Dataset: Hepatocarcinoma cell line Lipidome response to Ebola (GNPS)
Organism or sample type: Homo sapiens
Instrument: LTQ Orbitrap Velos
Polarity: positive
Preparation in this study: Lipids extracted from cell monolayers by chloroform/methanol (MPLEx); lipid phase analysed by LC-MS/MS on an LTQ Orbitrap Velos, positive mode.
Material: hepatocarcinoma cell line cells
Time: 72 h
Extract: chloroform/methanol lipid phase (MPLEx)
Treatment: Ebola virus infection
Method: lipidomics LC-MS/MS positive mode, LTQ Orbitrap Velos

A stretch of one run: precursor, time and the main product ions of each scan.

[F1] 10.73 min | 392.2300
374.3106:100 375.2196:92 149.0113:63 357.2947:53 373.4550:52 113.0606:51 97.0502:34 150.0782:32 280.2371:32 279.2224:17

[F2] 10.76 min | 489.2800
471.4070:100 472.2893:33 480.7906:26 429.1359:24 470.5118:20 431.3085:15 377.0057:13 445.4085:12 453.3636:11 400.6901:10

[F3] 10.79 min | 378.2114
360.3849:100 99.0956:68 361.2942:49 141.1052:35 359.4075:34 248.1794:31 101.0631:31 115.1147:28 343.1828:24 157.1245:22

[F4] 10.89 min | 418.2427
401.3782:100 363.1708:34 402.3188:21 359.0918:17 383.3564:15 361.3768:13 373.2995:9 331.4035:8 375.2346:8 275.2494:7

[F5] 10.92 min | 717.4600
700.4863:100 644.4495:34 191.1502:15 699.5403:12 532.1936:9 588.2285:7 410.2126:6 643.7513:4

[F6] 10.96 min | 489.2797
471.4134:100 480.9740:25 472.4391:23 453.3731:19 470.4855:19 429.2247:18 401.1551:17 317.2137:14 431.3668:14 445.2942:12

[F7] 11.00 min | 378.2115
360.2980:100 361.2113:60 99.0791:52 113.0415:43 115.0158:42 157.0807:40 248.2184:40 359.4312:37 343.2181:35 141.1355:31

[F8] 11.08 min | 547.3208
529.4338:100 530.4818:38 528.6730:18 487.3173:18 237.2171:16 489.3615:16 417.2720:15 459.3867:14 503.4548:10 473.3733:10

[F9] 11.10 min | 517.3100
499.4378:100 457.3035:41 500.3670:34 498.6662:31 459.2440:30 387.2533:24 473.3679:20 255.1479:20 482.3261:19 429.2575:18

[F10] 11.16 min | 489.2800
471.4070:100 472.2519:38 480.9420:27 401.3066:27 470.4353:18 429.2504:18 445.3156:13 415.2147:12 433.2579:12 443.2940:12

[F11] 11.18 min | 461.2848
443.2990:100 444.2765:37 401.1810:21 442.4164:20 403.2480:15 373.3138:11 387.2207:11 255.1430:11 426.3015:11 331.2599:11

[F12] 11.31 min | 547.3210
529.4435:100 530.3956:46 487.2991:16 489.4268:15 417.3357:14 528.4186:14 511.3484:13 459.4638:10 485.4780:9 311.3345:9

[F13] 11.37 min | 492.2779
474.3931:100 473.4084:66 475.2691:54 362.3249:36 457.2933:31 123.1355:27 432.3420:22 403.3604:19 404.3662:17 113.0350:16

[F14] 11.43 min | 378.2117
360.2598:100 361.2538:71 99.0307:53 97.0940:50 115.1269:50 113.0458:47 157.1895:44 359.3203:42 123.1487:41 248.1974:35

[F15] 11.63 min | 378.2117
360.2844:100 361.2982:72 115.0558:70 98.9185:54 248.2022:40 97.0692:34 111.0482:34 101.1014:33 157.0822:32 359.3092:28

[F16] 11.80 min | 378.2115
360.2463:100 99.0331:53 115.1140:51 361.1053:46 157.1691:41 359.2701:39 248.2076:38 123.1395:27 97.0419:25 111.1265:25

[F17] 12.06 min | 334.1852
316.2391:100 317.2755:99 101.0363:42 115.0923:37 169.1165:34 171.1369:33 167.2191:33 113.1468:32 299.2992:30 274.1242:27

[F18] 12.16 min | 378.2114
360.3371:100 99.1273:56 361.2306:50 141.0710:33 101.0656:28 359.3258:27 248.1986:27 115.1259:25 113.0234:21 123.1138:21

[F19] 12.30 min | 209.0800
191.0752:100 149.0418:98 167.0801:53 151.1691:4 163.1651:4

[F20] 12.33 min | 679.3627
662.5992:100 661.4490:95 619.4748:49 549.3444:31 621.3507:28 617.7564:28 591.3729:27 623.2134:17 493.4452:17 491.4238:15

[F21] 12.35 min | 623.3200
623.3175:100 434.1577:95 433.1547:64 435.1604:12 147.1171:11 244.9976:11 377.0918:10 378.0956:10 148.1205:6 295.1099:5

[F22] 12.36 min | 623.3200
566.3358:100 434.2320:68 433.2522:45 510.2767:43 567.3328:17 565.3555:16 509.2842:14 272.2711:11 435.2116:11 336.2542:11

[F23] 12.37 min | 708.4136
621.4476:100 622.3636:24 690.7076:12 691.6566:11 646.0113:7 317.2085:6 648.3366:5 662.7126:5 408.4008:5 673.5466:5

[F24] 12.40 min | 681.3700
622.5266:100 621.4168:30 639.4769:20 625.4404:12 663.0169:7 551.4203:6 437.4201:5 519.5762:5 623.4881:5 475.3976:5

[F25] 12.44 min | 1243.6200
622.3819:100 621.3398:68 623.3975:67 566.4125:7 1037.3540:4

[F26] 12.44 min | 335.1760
279.1326:100 243.2117:56 271.2315:40 223.0605:27 277.2431:14 215.2188:14 317.3249:8 213.2232:6 193.1167:6 283.2544:5

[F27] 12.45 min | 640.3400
623.4548:100 584.3296:59 434.2854:35 433.2816:30 583.5196:15 622.4376:13 388.1877:12 454.6614:7 582.6115:7 605.6050:6

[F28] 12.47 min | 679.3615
184.1317:100 567.2969:25 447.4474:20 633.6940:17 307.3561:15 435.3486:15 236.2738:15 518.9090:10 479.4057:10 401.2003:10

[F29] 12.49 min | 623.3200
623.3172:100 434.1574:78 433.1545:50 435.1601:12 377.0915:9 244.9976:9 147.1170:9 378.0952:8 148.1205:5 295.1099:5

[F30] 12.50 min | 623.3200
566.3120:100 434.1935:99 433.1676:72 567.2907:51 510.2113:50 511.1692:20 435.1796:20 565.3876:16 509.2007:13 272.2259:13

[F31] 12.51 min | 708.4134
621.4271:100 577.4361:17 690.6342:16 652.5046:15 689.7489:14 622.7221:13 620.5640:13 619.4012:9 422.1675:9 239.0657:9

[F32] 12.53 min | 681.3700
622.4816:100 621.3654:61 639.3460:23 663.5963:21 607.3365:17 183.9995:16 551.4733:16 500.5972:12 565.6129:12 262.2654:11

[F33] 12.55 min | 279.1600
205.0555:100 149.0189:32 261.2225:22 223.0604:22 167.1368:12 215.2088:9 221.1985:5 233.2753:4

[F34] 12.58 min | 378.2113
360.3474:100 99.0173:69 115.1460:45 113.0334:44 361.2092:37 248.1048:27 111.1452:26 123.0598:25 359.3847:25 141.1413:23

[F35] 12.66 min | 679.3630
184.0677:100 661.5753:72 662.5908:45 549.4165:33 619.4637:15 660.7427:13 491.4239:13 435.3464:12 621.5147:11 535.3324:10

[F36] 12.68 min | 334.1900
316.1725:100 317.2046:95 101.0606:43 169.1858:41 97.0699:37 114.9939:36 113.0600:35 149.1294:27 157.0460:25 167.0732:24

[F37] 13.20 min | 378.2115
360.0613:100 99.0225:73 361.1876:57 115.0587:51 97.0974:51 248.1213:36 123.1111:32 111.1188:28 157.0439:22 318.2955:20

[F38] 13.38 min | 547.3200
311.3059:100 529.4606:98 237.2365:55 530.3965:43 339.3032:40 417.2939:21 528.6543:20 487.3156:18 219.2202:14 511.4212:13

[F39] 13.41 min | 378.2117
360.3914:100 361.3226:74 99.0487:67 248.2630:58 97.0954:55 115.0826:44 359.3345:39 113.1270:39 157.0931:38 141.1019:36

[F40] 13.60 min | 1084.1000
1067.1715:100 1065.9042:50 574.1678:49 602.1590:44 894.3836:38 851.4691:36 897.3676:36 1008.2382:33 625.5083:33 581.7687:33

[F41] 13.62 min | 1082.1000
1065.1410:100 601.1000:94 573.2234:64 1064.1219:15 619.1644:15 1062.9003:5

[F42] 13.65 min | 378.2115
360.2897:100 99.1139:96 361.2929:84 157.1826:82 359.3407:74 115.0858:67 141.1006:59 113.1493:56 97.1209:56 318.1105:46

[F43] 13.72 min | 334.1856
317.2572:100 316.1837:89 101.1137:41 97.1143:36 113.1309:26 149.1101:24 299.3706:20 171.1591:20 157.0929:20 169.1007:20

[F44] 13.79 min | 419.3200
275.0780:100 127.1234:81 401.2484:43 293.1579:26 261.1816:12 149.0039:12 402.2214:11 289.1662:11 363.3109:10 113.1233:9

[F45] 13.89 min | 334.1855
316.2433:100 317.2689:90 171.2189:36 169.1599:28 115.1051:19 123.1511:18 274.2225:18 299.2709:16 256.7539:15 149.1409:13

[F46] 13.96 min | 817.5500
799.4775:100 687.3826:77 758.6653:46 757.0740:32 800.4538:30 743.7191:28 773.6248:24 219.2623:23 573.5904:22 643.4661:22

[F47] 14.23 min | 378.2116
360.3533:100 361.3079:85 99.0561:60 359.3742:57 113.1378:51 97.1113:49 248.2993:43 115.1327:39 157.1620:35 142.1635:34

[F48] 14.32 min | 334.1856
317.2219:100 316.3106:74 97.0569:40 169.1231:33 171.1255:29 101.1256:27 157.1676:26 299.3458:22 149.0564:18 123.0910:18

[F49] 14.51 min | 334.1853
317.1716:100 316.2475:94 169.1509:35 171.1177:34 101.0960:30 149.0874:24 306.2448:23 274.1762:22 157.1329:21 299.2770:21

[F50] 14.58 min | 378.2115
99.0927:100 360.3124:98 361.1794:88 248.1327:53 157.1361:48 97.0856:43 359.3961:41 101.0925:33 115.0129:29 123.1418:27

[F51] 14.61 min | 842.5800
463.3558:100 485.3986:93 824.4946:70 486.2732:45 825.3530:42 464.2878:40 513.1922:37 766.6262:27 651.3476:26 359.6565:25

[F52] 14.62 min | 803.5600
219.1557:100 220.1917:68 786.6359:34 785.7672:21 221.2129:14 715.5924:11 730.5595:8 784.5813:8 204.1886:8 203.1931:7

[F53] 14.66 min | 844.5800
520.5408:100 502.6671:92 264.1900:74 826.5148:43 785.6829:31 504.3958:23 645.5565:18 784.3032:17 482.2020:17 714.5061:16

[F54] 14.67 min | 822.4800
604.3340:100 763.6464:19 518.2250:12 762.6713:10 483.3235:10 804.7089:9 482.2949:9 761.9410:7 766.5330:7 386.2399:6

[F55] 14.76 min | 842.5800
783.6225:100 463.4211:85 824.8171:80 784.7453:57 722.0290:50 464.3593:46 728.7986:46 486.3995:45 485.3000:45 789.7040:42

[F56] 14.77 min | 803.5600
219.1743:100 220.1779:80 184.0733:63 716.4289:19 221.1821:13 715.4334:8 212.7642:6 215.2675:5 239.9545:5 519.2513:5

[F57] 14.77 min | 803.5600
219.1534:100 220.1237:70 786.5736:28 221.1558:17 785.7211:16 715.5869:8 203.1150:8 730.5653:7 204.1475:7 784.6240:6

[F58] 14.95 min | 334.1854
316.2874:100 317.1193:65 149.0548:37 99.1360:37 274.1625:31 299.1693:26 169.1157:26 109.1022:25 171.1767:22 111.0903:21

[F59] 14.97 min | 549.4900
237.2208:100 239.2276:54 531.4620:51 219.1849:23 135.0785:20 313.3031:18 475.4593:17 121.1429:15 489.2786:14 293.1998:14

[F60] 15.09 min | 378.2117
360.3090:100 361.2740:98 141.0788:83 115.1370:82 99.1136:77 97.1252:76 248.1813:70 113.0657:62 157.0457:53 123.1158:52

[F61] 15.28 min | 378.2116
360.3093:100 361.2336:78 99.0206:46 123.1220:43 113.0743:42 157.1727:39 115.1362:35 248.0605:31 101.0960:26 111.0836:24

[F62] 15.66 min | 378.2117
360.3268:100 99.0937:70 361.2787:49 113.0308:40 111.1047:37 157.1569:36 359.4086:31 248.2722:30 141.1025:30 97.1190:27

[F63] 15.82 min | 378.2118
360.3686:100 361.1991:76 123.1607:62 97.1106:61 115.1329:54 99.1152:51 359.3354:44 248.2967:41 157.1372:40 113.1261:25

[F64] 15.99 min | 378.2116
360.3038:100 361.1956:64 99.0884:60 157.1124:57 115.1228:42 113.0607:39 248.1980:34 123.1270:33 359.2977:31 101.1171:31

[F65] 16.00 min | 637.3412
637.3472:100 431.1748:38 367.2037:15 311.1410:9 581.2402:7 449.1314:6 337.1929:6 375.1125:5 281.1302:4 385.2138:4

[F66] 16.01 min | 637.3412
431.1942:100 375.1272:44 581.2773:30 367.1907:13 353.2327:6 311.1754:6 385.2146:5 449.1352:5 337.1705:5

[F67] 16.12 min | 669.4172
611.4418:100 651.5102:67 308.2959:49 539.4186:32 571.6567:27 609.4658:26 309.2566:26 361.3463:26 650.6525:18 311.3759:16

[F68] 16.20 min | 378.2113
360.2959:100 361.2564:72 115.1492:54 99.1000:51 123.1155:47 248.2067:43 157.0933:38 141.1408:37 359.4444:36 113.1096:32

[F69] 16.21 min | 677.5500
184.0735:100 185.0770:28 186.0778:12

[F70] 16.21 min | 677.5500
184.1123:100 185.1306:36 659.6840:17 186.1474:13

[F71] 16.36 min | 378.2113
360.2841:100 361.3140:69 115.0899:67 99.0968:63 359.3583:56 157.1191:36 123.1671:30 248.1577:28 342.2417:23 311.3491:20

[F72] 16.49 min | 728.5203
668.5094:100 184.0919:69 669.4871:34 544.5160:14 667.4971:10 545.4775:5

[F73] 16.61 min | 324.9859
307.3195:100 265.2607:31 279.2450:16 211.1964:7 227.2135:6 236.2857:6 167.1078:6 193.1713:5 261.2889:5 153.1728:5

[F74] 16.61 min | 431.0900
361.0262:100 343.0156:100 342.0182:64 360.0291:60 149.0449:52 359.0288:32 341.0179:32 151.0416:13 431.0873:11 147.0657:10

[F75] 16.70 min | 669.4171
611.4103:100 571.6436:89 651.3862:19 549.6439:11 609.5331:9 337.3849:6 545.4933:6 425.3411:6 311.1424:6 539.3629:5

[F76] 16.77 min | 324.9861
307.2715:100 265.1681:32 289.2659:26 237.2386:19 279.2551:15 137.1063:13 267.2397:12 123.1508:11 171.1681:9 211.1786:8

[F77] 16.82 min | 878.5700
860.8555:100 726.7170:59 819.6915:36 825.9974:35 818.7898:32 861.9001:28 791.7647:28 820.7555:28 592.6423:19 578.6282:17

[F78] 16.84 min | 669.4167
571.5389:100 611.4213:58 544.5649:40 545.5643:27 651.6967:17 549.6938:12 609.5293:9 309.2367:8 423.3465:8 581.5739:7

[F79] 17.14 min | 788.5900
603.5820:100 730.5994:44 602.6063:20 601.6307:12 367.2029:7

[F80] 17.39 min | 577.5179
577.5248:100 265.2672:65 341.3501:46 237.2105:29 239.1760:28 247.2517:14 503.5371:14 321.3365:12 267.3044:11 135.0903:10

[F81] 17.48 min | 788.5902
603.5957:100 730.6117:16 647.5960:11

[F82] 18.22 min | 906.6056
846.6166:100 888.8040:81 847.6684:56 889.7795:45 629.7115:34 776.5688:27 802.6619:24 848.6430:24 521.2112:22 428.9916:18

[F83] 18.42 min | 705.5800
184.0733:100 185.0769:26 186.0778:12

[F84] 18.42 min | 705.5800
184.0918:100 185.1263:25 687.7802:12 186.1762:8

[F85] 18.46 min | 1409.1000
889.7225:100 706.5980:80 703.6719:74 704.6948:22 705.7682:18 888.9308:18 887.8138:15 886.7314:9 720.6470:8

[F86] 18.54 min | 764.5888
623.5696:100 706.5876:36 579.5919:10

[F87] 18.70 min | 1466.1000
733.7227:100 732.7851:83 734.6697:26 747.7267:15 746.7214:11 916.8005:6 915.7809:4

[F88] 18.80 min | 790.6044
184.0733:100 649.5205:28 605.5479:12 673.6580:8 248.7621:7 476.3261:7 278.2049:7 500.3562:7 636.8045:7 244.0160:7

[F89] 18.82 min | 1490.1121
758.7010:100 732.7285:94 772.7356:14 746.7302:14 941.8080:6 915.7612:6 1431.2347:6

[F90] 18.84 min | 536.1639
281.0512:100 299.0619:90 415.0370:57 149.0449:57 344.9767:22 341.0179:15 221.0845:15 359.0289:14 223.0638:12 147.0658:11

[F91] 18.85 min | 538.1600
149.0448:100 417.0349:94 283.0483:88 281.0511:87 301.0589:79 299.0617:77 282.0515:45 300.0620:40 346.9737:31 151.0415:24

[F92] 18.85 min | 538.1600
521.1986:100 505.1638:55 520.4371:34 283.0658:14 281.0839:13 504.1857:12 282.1167:7 299.0275:6 301.0667:5

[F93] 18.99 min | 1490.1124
758.6900:100 732.6667:92 759.6455:81 733.6421:71 746.6611:13 772.6776:13 747.6868:11 773.6589:11 1432.2478:8 942.7522:5

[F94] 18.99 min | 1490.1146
758.6970:100 732.6660:93 772.7103:14 746.7224:13 915.7346:5 941.7318:5 1431.2106:5

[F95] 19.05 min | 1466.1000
733.6691:100 732.7244:81 734.6263:30 747.7332:15 746.7499:11 916.7933:5 915.8242:4

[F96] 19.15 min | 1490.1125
758.7067:100 732.6913:89 772.7177:14 746.7079:12 915.7191:6 1431.2388:5 941.8737:5

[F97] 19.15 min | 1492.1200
759.7416:100 733.6897:83 758.7399:81 732.7071:71 760.7343:26 734.7048:20 773.7288:15 747.6960:13 746.6869:11 772.7528:9

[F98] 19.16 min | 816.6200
631.6685:100 630.6945:17 629.6801:11 758.7046:9 675.6735:6

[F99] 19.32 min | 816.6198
758.6651:100 631.7054:62 675.5623:12 630.7087:11 629.8494:7

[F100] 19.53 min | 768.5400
627.5258:100 184.0734:41 585.4854:38 146.9818:31 340.2928:29 626.5235:25 339.2895:22 709.4786:22 563.5042:18 341.2956:15

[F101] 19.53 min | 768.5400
627.5729:100 626.6047:43 709.5218:38 625.5621:11 585.5312:8

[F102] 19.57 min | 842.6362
657.7021:100 784.7294:62 783.7136:31 656.7197:18 655.7328:10 701.7766:6 824.8461:4

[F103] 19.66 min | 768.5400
146.9818:100 585.4850:87 563.5038:52 709.4780:27 627.5263:17 184.0735:16 340.2928:9 339.2894:8 626.5225:6 341.2949:4

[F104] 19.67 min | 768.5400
709.6043:100 626.6893:60 627.6331:51 585.6133:21 625.6841:8

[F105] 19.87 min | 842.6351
657.6644:100 784.6542:33 701.6171:17 656.7215:11 655.6376:6

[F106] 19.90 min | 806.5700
623.5018:100 747.4938:44 146.9818:43 601.5197:25 806.5675:22

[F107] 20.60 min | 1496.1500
761.6607:100 735.6775:93 734.6741:83 760.6923:81 762.6393:24 736.6931:17 775.7164:15 749.6766:15 774.7489:12 748.7168:11

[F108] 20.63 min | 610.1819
355.0705:100 221.0847:29 285.0100:25 281.0515:18 299.0622:16 149.0451:15 400.9853:15 239.0953:11 415.0374:11 266.9994:8

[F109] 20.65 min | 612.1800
357.0675:100 355.0700:83 356.0706:70 221.0842:44 149.0448:32 285.0096:32 281.0511:20 286.0098:18 402.9820:18 287.0067:18

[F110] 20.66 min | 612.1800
357.1296:100 355.1196:80 356.1667:69 579.2166:9 373.1357:6 281.1200:5 221.1199:4 283.2112:4 595.2454:4 357.7602:4

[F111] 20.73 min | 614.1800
357.0677:100 358.0683:60 359.0655:52 356.0711:41 287.0067:40 223.0809:35 221.0844:35 149.0449:30 283.0485:27 355.0699:27

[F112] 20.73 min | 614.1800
357.0958:100 359.0875:55 358.0987:53 356.1004:35 355.1302:20 581.2346:7 223.0899:6 283.0814:5 597.3245:5 373.1601:4

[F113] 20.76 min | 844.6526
786.7455:100 703.6931:39 659.7962:37 785.6304:23 784.6475:16 504.5286:7 657.8344:6 658.8660:6 478.3761:5 588.4647:5

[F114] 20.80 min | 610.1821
355.0702:100 221.0844:29 285.0097:26 281.0512:17 149.0449:16 400.9847:15 299.0619:15 239.0949:11 415.0368:10 266.9988:8

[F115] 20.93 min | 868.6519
810.7096:100 683.7285:100 808.7033:35 504.4142:27 586.3724:8

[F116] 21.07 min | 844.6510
703.6638:100 659.6972:34 786.7147:19

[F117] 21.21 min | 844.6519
659.6409:100 786.6854:65 703.6232:34 785.6458:5

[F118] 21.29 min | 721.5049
184.1316:100 580.6949:91 596.6469:68 597.7451:64 579.6144:62 703.6560:60 578.7603:54 646.1520:34 663.7222:34 591.6690:26
